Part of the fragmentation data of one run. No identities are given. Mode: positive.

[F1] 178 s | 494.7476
strong (>30%): 155.0808 183.1480 416.2224
medium (5-30%): 127.0858 131.0817 156.0798 158.0912 159.0767 175.1173 183.1078 184.1521 211.1431 240.1666 242.1129 256.1309 268.1639 280.1421 341.2144 357.1848 399.1947 415.7026 417.2263

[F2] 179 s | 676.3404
strong (>30%): 143.0841 171.0773 226.1196 228.0983 257.1247 285.1187 329.1880 396.1838 493.1897 510.2367 534.7902 544.2844 619.3257 672.3434 673.3353 676.3465
medium (5-30%): 210.0881 382.1668 400.2288 534.2787 545.2750 619.8130

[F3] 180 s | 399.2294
strong (>30%): 143.0817 171.0740 206.1030 242.1527 244.1626 266.1211 270.1428 301.1868
medium (5-30%): 101.0680 127.0863 129.1014 147.1151 155.0817 172.0821 188.1012 207.1052 226.1519 245.1709 267.1193 302.1877 335.2015 341.2302

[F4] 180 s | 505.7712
strong (>30%): 171.0733 242.1133
medium (5-30%): 101.0680 113.0703 143.0808 155.0825 172.0815 175.1182 188.1007 214.1170 226.1196 243.1179 271.1414 286.1461 299.1337 327.1983 342.1722 355.1822 412.2178 416.2245 471.2653 472.2552

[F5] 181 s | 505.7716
strong (>30%): 171.0768 242.1118
medium (5-30%): 127.0821 143.0820 155.0789 158.0936 175.1178 188.1044 214.1180 226.1211 243.1159 271.1439 283.1357 286.1449 299.1331 326.1638 327.2048 342.1746 355.1942 370.1752 471.2714 472.2692

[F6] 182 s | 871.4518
strong (>30%): 204.1361 254.1498 424.2171 793.3998 793.9010 871.4458
medium (5-30%): 155.0762 268.1285 327.1685 367.1927 400.2524 425.2170 457.2789 592.3037 593.3214 649.3110 720.3742 794.4167 794.8989 822.4224 834.3978 869.4512

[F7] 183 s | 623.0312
strong (>30%): 477.9888 540.0059 623.0295
medium (5-30%): 289.9431 331.9536 351.9555 393.9703 413.9760 415.9697 455.9861 457.9853 475.9947 478.9919 541.0084 558.0143
weak (<5%): 125.9923 290.9285 291.9370 333.9435 353.9541 391.9742 395.9692

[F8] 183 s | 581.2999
strong (>30%): 127.0883 129.1036 155.0804 171.0772 204.1339 215.1180 242.1122 254.1497 268.1317 283.1401 400.2501 424.1997 457.2874
medium (5-30%): 169.1347 212.1077 226.1517 311.1676 396.1920 408.2195 411.1996 424.2232 436.2255

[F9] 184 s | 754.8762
strong (>30%): 159.0791 175.1175 187.0682 230.1140 257.1177 288.1212 327.1377 358.1639 388.1758 416.1766 459.2160 469.1760 469.2005 487.2070 499.3018 514.2430 544.2344 625.3196 740.3819 751.3055 753.3346 754.8818

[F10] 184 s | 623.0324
strong (>30%): 477.9878 540.0068 558.0182 623.0311
medium (5-30%): 287.9470 289.9435 331.9531 351.9585 393.9724 413.9744 415.9714 455.9839 457.9820 475.9956 478.9852 541.0031 559.0225
weak (<5%): 204.9747 317.1803 329.9578 353.9593 373.9642

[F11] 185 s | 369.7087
strong (>30%): 127.0877 129.1019 155.0822 171.0726 183.1487 204.1331 268.1300 353.2091
medium (5-30%): 128.0907 143.0731 147.1154 156.0818 167.0923 175.1174 186.1156 240.1323 250.1485 268.1634 286.1742 317.2160 327.2069 329.1920

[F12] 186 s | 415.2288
strong (>30%): 127.0866 129.0640 155.0816 158.0925 159.0766 171.1149 175.1170 184.1070 212.1037 241.1303 256.1210 272.1662 317.1736 345.2211
medium (5-30%): 101.0724 110.0592 141.0692 181.0950 226.1194 269.1205 313.1530 341.2214

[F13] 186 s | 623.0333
strong (>30%): 477.9884 540.0061 623.0302
medium (5-30%): 129.1020 157.0988 183.1490 204.1353 205.0656 289.9418 317.1807 329.9577 331.9548 333.9542 351.9623 393.9697 413.9733 415.9731 455.9883 457.9828 475.9907 541.0078 558.0118

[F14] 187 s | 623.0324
strong (>30%): 477.9885 540.0063 558.0175 623.0336
medium (5-30%): 269.9387 289.9419 309.9481 311.9426 317.1803 329.9584 331.9517 351.9590 353.9520 373.9663 393.9705 413.9786 415.9685 455.9894 457.9849 475.9935 478.9891 541.0096

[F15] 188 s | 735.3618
strong (>30%): 127.0852 155.0822 226.1198 232.1437 283.1400 284.1390 330.1366 352.1900 380.1960 544.2659 573.2814 594.2910 598.3406 735.3583
medium (5-30%): 212.0998 285.1181 312.1212 396.1851 544.2124 594.8076 599.3253 622.8080

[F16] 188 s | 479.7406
strong (>30%): 143.0809 171.0773 255.1438 425.2146 442.2424
medium (5-30%): 120.0787 127.0870 129.0662 129.1028 159.0797 172.0811 175.1196 212.1415 242.1157 268.1333 290.1427 303.1758 318.1439 329.1841 342.1783 442.1842 443.2434

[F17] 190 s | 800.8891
strong (>30%): 171.0769 346.1642 356.1542 374.1719 375.1651 442.2423 643.3045 759.3834 800.8975
medium (5-30%): 188.1065 246.1143 255.1141 273.1270 328.1613 329.1479 338.1461 469.2457 614.3070 614.8127 625.2997 644.2993 759.3177

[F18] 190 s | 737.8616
strong (>30%): 127.0836 312.1294 330.1382 572.7875 598.3354 735.3757 735.8677 737.8640
medium (5-30%): 155.0818 171.0760 228.0982 242.1149 243.1072 283.1396 284.1382 285.1193 299.1408 302.1420 544.2807 573.2972 594.2936 599.3286

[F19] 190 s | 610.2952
strong (>30%): 169.0609 171.0760 186.0853 270.1406 301.1889 414.2355 517.7529
medium (5-30%): 129.0649 141.0670 143.0736 155.0741 157.0973 187.0975 205.0689 226.1509 242.1501 244.1684 299.1448 332.1310 415.2354 518.2557 518.7714

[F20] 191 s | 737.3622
strong (>30%): 232.1401 312.1283 330.1404 572.7897 598.3328 599.3284 737.3615
medium (5-30%): 171.0754 186.0869 215.1103 228.0991 242.1169 243.1099 255.1102 284.1245 285.1233 302.1454 343.1614 544.2770 571.2494 573.2842 573.7902

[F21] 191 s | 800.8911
strong (>30%): 341.1799 346.1736 356.1563 374.1660 442.2320 469.2412 614.3163 614.8162 643.3148 759.3751 760.3911 800.8930
medium (5-30%): 171.0782 255.1144 270.1484 272.1245 273.1187 285.1196 328.1605 644.3062 696.3237 714.3428

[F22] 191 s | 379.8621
strong (>30%): 155.0819 158.0946 171.0737 175.1193 197.1010 214.1311 215.1165 286.1517 303.1775 356.2016
medium (5-30%): 112.0865 127.0836 131.0762 143.0812 145.0611 172.1071 229.1256 241.1242 242.1162 285.1578 327.1763 361.1284

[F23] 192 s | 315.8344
strong (>30%): 110.0723 127.0862 129.1004 130.0882 141.1013 155.0812 204.1327 207.1270 226.1117 235.1174
medium (5-30%): 147.1121 166.0596 167.0948 169.0949 175.1197 186.1266 187.1118 195.0820 196.0941 274.1248 275.1705 292.1400

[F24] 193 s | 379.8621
strong (>30%): 143.0802 171.0747 175.1171 197.1017 214.1308 356.2034
medium (5-30%): 116.0712 127.0811 157.1037 158.0953 172.1106 215.1202 224.1041 226.1275 229.1237 241.1008 241.1257 299.1518 303.1762 327.1747 357.2039 368.2104

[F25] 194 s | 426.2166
strong (>30%): 120.0820 177.1025 275.1698 390.1998
medium (5-30%): 129.1019 136.0514 136.0771 143.1203 147.1161 171.0764 173.0611 178.1008 193.1014 197.1044 205.0854 209.0986 218.1474 240.1359 283.1350 286.1478 326.1295 335.6715

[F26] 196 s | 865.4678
strong (>30%): 694.3933 793.4565 865.4660
medium (5-30%): 204.1337 226.1124 228.1309 271.1704 299.1667 328.2008 356.1798 425.2096 429.2343 495.2748 524.2874 581.3047 613.3359 666.3904 695.4039 794.4124 794.4667 850.4575 851.4820

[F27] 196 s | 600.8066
strong (>30%): 152.0332 169.0619 171.0736 186.0868 244.1630 285.1196 414.2312
medium (5-30%): 129.0642 141.0647 155.0843 158.0949 170.0629 244.1215 257.1203 286.1263 301.1808 329.1883 370.2047 398.1774 415.2312 508.2579 515.2664

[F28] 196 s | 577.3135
strong (>30%): 127.0858 155.0778 157.0950 204.1299 226.1166 228.1313 243.1425 354.1743 368.2341 372.2038 372.2293 429.2362
medium (5-30%): 129.0998 183.1122 268.1265 311.2076 356.1897 382.2029 440.7279 495.2949 516.2840 524.2725

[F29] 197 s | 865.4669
strong (>30%): 694.3846 865.4677
medium (5-30%): 204.1334 228.1356 299.1715 328.2017 356.1943 372.2242 429.2461 495.2829 496.2892 524.2880 581.3040 666.3857 687.8760 688.3812 695.4059 716.3854 716.8809 793.4595 794.4551 850.4789

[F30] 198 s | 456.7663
strong (>30%): 143.1172 171.1130 175.1177
medium (5-30%): 101.0694 144.1192 157.0942 158.0867 165.0905 171.0745 188.1014 211.1736 225.1613 226.1135 228.1301 269.1249 271.1367 286.1461 299.1318 327.1970 343.1746 360.1963 439.1906

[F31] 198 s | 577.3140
strong (>30%): 127.0855 155.0816 157.0959 171.0775 186.1184 204.1318 226.1199 228.1264 242.1098 254.1476 257.1219 268.1368 283.1375 299.1742 311.1927 339.2006 354.1781 355.1736 396.2230 425.2110 429.2324 563.2938

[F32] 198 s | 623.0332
strong (>30%): 477.9916 540.0070 558.0152 623.0325
medium (5-30%): 289.9419 290.9310 331.9516 351.9569 353.9554 393.9252 393.9708 395.9651 413.9771 415.9730 455.9827 457.9829 475.9919 541.0076
weak (<5%): 287.9471 291.9366 352.9458 479.0003

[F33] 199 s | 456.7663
strong (>30%): 143.1169 171.1122 175.1193
medium (5-30%): 143.0823 144.1170 157.0988 158.0947 188.1027 211.1799 225.1555 228.1337 268.1424 270.1814 271.1381 286.1480 299.1333 316.1639 327.2064 343.1684 360.1997 413.2192 439.2018

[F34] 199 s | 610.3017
strong (>30%): 143.1183 171.0766 171.1122 186.0872 187.0732 240.1013 297.1135 299.1710 300.1198 300.1516 315.1285 371.1573 372.1546 485.2382 513.2795 570.3054
medium (5-30%): 159.0777 258.1105 272.1256 272.1657 428.2098 571.3051

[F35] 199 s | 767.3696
strong (>30%): 544.2833 748.3731 767.3767
medium (5-30%): 155.0826 232.1409 242.1121 303.1783 313.1140 327.1983 331.1245 497.1971 515.2127 545.2848 572.2324 602.3135 602.8101 667.2996 685.3138 691.3469 692.3630 749.3788 750.3799

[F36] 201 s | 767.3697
strong (>30%): 544.2840 748.3701
medium (5-30%): 155.0834 232.1338 242.1084 303.1527 303.1789 313.1172 331.1182 384.2327 515.2101 545.2859 554.2314 572.2271 602.3179 667.3074 685.3121 686.3253 691.3485 749.3336 749.3823 767.3706

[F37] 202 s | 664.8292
strong (>30%): 171.0774 177.1002 284.1579 301.1862 488.2458
medium (5-30%): 120.0793 143.0805 155.0826 172.0818 188.0982 205.0966 226.1193 256.1582 285.1619 302.1901 375.1692 460.2587 461.2593 541.2291 542.2321 562.7915 563.2816

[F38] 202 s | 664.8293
strong (>30%): 171.0756 177.1024 188.1052 284.1616 301.1863
medium (5-30%): 120.0837 143.0808 172.0795 205.0969 226.1178 256.1260 256.1644 341.1756 375.1691 460.2509 461.2473 488.2554 489.2305 541.2308 542.2150 562.7788 622.0342

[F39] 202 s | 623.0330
strong (>30%): 477.9895 540.0069 558.0181 623.0319
medium (5-30%): 269.9398 289.9440 331.9558 333.9498 351.9573 353.9554 393.9699 413.9767 415.9707 455.9879 457.9854 475.9925 541.0093 559.0184
weak (<5%): 171.0756 248.9800 287.9446 391.9791

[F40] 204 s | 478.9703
strong (>30%): 120.0783 143.0806 171.0767 175.1179 177.1028 272.1255
medium (5-30%): 121.0826 158.0939 167.0937 172.0808 178.1022 185.0999 205.0970 211.0706 226.1178 254.1158 256.1609 284.1612 312.1765 369.2033 424.1762 442.1970

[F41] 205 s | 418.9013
strong (>30%): 143.1165
medium (5-30%): 112.0874 120.0807 129.0995 144.1195 157.0985 158.0917 171.0747 171.1134 175.1200 299.1374 361.1794 399.6976 408.2121
weak (<5%): 114.0539 115.0865 186.0855 197.1064 271.1347 325.1603 326.1469 342.1922

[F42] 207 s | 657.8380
strong (>30%): 171.0756 177.1033 284.1598
medium (5-30%): 120.0804 143.0810 172.0798 188.1021 204.1357 205.0975 256.1659 285.1612 303.2036 339.1596 341.1817 375.1633 460.2551 488.2482 489.2599 525.2332 555.7800 556.3017 624.2994

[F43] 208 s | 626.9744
strong (>30%): 171.0755 175.1193 177.1009 272.1216 624.0336
medium (5-30%): 120.0810 143.0802 145.0490 145.0971 171.1180 188.1048 205.0960 226.1153 244.1271 254.1150 256.1636 273.1239 327.2088 369.1992 540.3054 623.0298 625.0344

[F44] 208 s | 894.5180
strong (>30%): 894.5144
medium (5-30%): 127.0861 129.1030 143.0837 143.1121 171.0752 172.0766 175.1154 226.1137 242.1155 271.1424 299.1299 342.1771 360.1960 370.1684 436.1879 442.2159 450.1694 498.7656 499.2745 601.3371 713.3171

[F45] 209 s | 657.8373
strong (>30%): 171.0760 177.1027 284.1587
medium (5-30%): 120.0783 143.0706 155.0783 172.0723 186.1230 188.1047 204.1313 205.1005 256.1656 339.1735 375.1668 392.1656 460.2483 488.2436 489.2592 525.2413 541.2252 555.7944 556.2870

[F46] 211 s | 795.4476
strong (>30%): 795.4507
medium (5-30%): 127.0778 131.0851 155.0783 167.0784 171.0784 195.0913 197.0987 200.1074 242.0932 268.1373 283.1684 325.1851 341.2299 369.2077 410.2781 469.2392 512.2692 525.2390 539.3220 578.3051 591.2513

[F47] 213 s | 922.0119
strong (>30%): 922.0080
medium (5-30%): 127.0828 155.0527 155.0820 171.0738 172.1239 218.1522 226.1148 230.1188 269.1270 283.1485 308.1777 310.1153 329.1817 330.1575 370.1594 437.1992 500.2249 527.3024 570.2321 577.2501 676.2269

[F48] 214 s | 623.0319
strong (>30%): 477.9901 540.0071 558.0159 623.0332
medium (5-30%): 289.9450 290.9276 331.9545 351.9579 353.9544 373.9598 393.9696 413.9759 415.9730 455.9865 457.9866 475.9924 541.0103 559.0202
weak (<5%): 269.9391 287.9434 395.9616 478.9858

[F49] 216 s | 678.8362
strong (>30%): 120.0803 171.0771 177.1030 272.1221
medium (5-30%): 129.1013 143.0832 145.0918 147.1114 188.1085 205.0981 226.1185 227.1040 244.1303 256.1638 273.1273 275.1692 284.1405 284.1637 390.1631 390.2047 555.2698 622.0388

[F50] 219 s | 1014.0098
strong (>30%): 171.0764 284.1627 460.2506 488.2539 489.2513
medium (5-30%): 120.0697 177.1006 188.1017 205.0991 256.1681 285.1647 294.1537 375.1605 461.2578 490.2478 541.2228 586.3052 591.2957 591.8115 602.3024 817.3915 1010.2803

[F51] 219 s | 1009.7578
strong (>30%): 284.1616 488.2475
medium (5-30%): 171.0776 177.0801 177.1053 188.1017 205.1020 256.1665 285.1599 341.1780 346.1579 375.1674 460.2509 461.2545 489.2530 490.2609 541.2402 586.2976 591.2880 801.3714 958.9982 1009.7610

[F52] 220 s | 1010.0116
strong (>30%): 177.1022 188.1030 284.1596 460.2573 488.2512 489.2535
medium (5-30%): 155.0848 171.0771 205.0912 256.1690 285.1581 375.1631 406.1308 461.2581 541.2244 586.2935 587.3087 591.2887 591.8055 603.3095 714.3413 801.3898

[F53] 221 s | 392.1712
strong (>30%): 189.1284 191.1418
medium (5-30%): 119.0846 129.0729 135.0786 147.0760 149.0270 161.1255 163.0789 165.0919 175.0736 175.1084 188.0763 190.1332 192.1498 193.1577 207.1423 208.1432 217.1161 221.1533 249.1306 249.1542

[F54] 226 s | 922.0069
strong (>30%): 922.0165
medium (5-30%): 113.0636 143.0797 143.1171 171.0804 191.0835 268.1258 299.1937 301.1364 303.0783 325.1876 326.1762 330.2019 346.1696 351.1630 428.1842 525.2523 535.2614 536.1655 643.9789 790.0016 889.4671

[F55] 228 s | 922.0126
strong (>30%): 922.0114
medium (5-30%): 171.0733 175.1227 213.0914 226.1129 244.1277 259.1513 268.1275 284.1139 299.1178 324.1263 331.1503 336.2386 353.1033 368.1157 394.1094 559.2774 586.3171 613.2439 618.1723 740.6368 789.9911

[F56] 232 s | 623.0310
strong (>30%): 477.9917 540.0058 558.0178 623.0315
medium (5-30%): 287.9485 289.9409 290.9289 291.9343 331.9541 351.9583 353.9613 373.9650 393.9702 413.9772 415.9738 455.9862 475.9911 541.0070
weak (<5%): 204.9752 333.9505 352.9502 457.9816

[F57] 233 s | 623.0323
strong (>30%): 477.9898 540.0052 558.0177 623.0323
medium (5-30%): 125.9920 287.9457 289.9442 331.9549 351.9595 393.9709 395.9650 413.9740 415.9718 455.9893 457.9850 475.9916 541.0086
weak (<5%): 269.9327 309.9481 416.9572 478.9825 559.0179

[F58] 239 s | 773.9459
strong (>30%): 462.2657 480.2760
medium (5-30%): 337.2510 463.2695 464.2670 481.2793 498.2871 499.2903 516.2982
weak (<5%): 319.2409 338.2550 482.2768 500.2898 517.3011

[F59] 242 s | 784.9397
strong (>30%): 462.2658 480.2754 538.2801 539.2824
medium (5-30%): 337.2523 395.2534 413.2636 463.2689 464.2678 481.2822 498.2882 499.2899 502.2611 516.2944 520.2714 521.2733 540.2817
weak (<5%): 319.2449 338.2564 414.2656 484.2507 503.2567

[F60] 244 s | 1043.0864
strong (>30%): 462.2642 480.2764 498.2880 516.2991 538.2797 1031.5941
medium (5-30%): 463.2691 464.2669 481.2793 482.2815 499.2917 500.2892 517.3013 518.2964 520.2637 539.2795 540.2809 1032.5963 1033.5922
weak (<5%): 337.2527 1013.5815 1034.5989

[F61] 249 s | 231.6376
strong (>30%): 126.0213
medium (5-30%): 103.0493 105.0749 107.0786 108.0113 109.0988 131.0849 133.1026 145.1023 147.1129 159.0956 171.1178 183.1142 193.1051 197.1282 199.1516 201.1625 212.1571 213.1630 221.1324 223.1406 225.1514

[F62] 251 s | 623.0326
strong (>30%): 477.9898 540.0059 558.0182 623.0319
medium (5-30%): 289.9441 331.9558 351.9601 353.9550 373.9632 393.9695 413.9791 415.9739 455.9883 457.9825 475.9928 541.0070
weak (<5%): 125.9907 287.9461 290.9254 291.9381 333.9478 478.9789

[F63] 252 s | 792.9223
strong (>30%): 462.2654 480.2761 538.2797
medium (5-30%): 319.2405 337.2506 463.2734 464.2690 481.2800 498.2886 499.2934 500.2129 516.2986 520.2729 539.2819 554.2491 560.2676
weak (<5%): 338.2473 463.1796 482.2722 502.2043 517.2968 518.2159

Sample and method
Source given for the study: animalia
Instrument: maXis
Preparation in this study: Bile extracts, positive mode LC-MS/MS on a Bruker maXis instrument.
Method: positive mode LC-MS/MS, maXis
Material: bile
Study: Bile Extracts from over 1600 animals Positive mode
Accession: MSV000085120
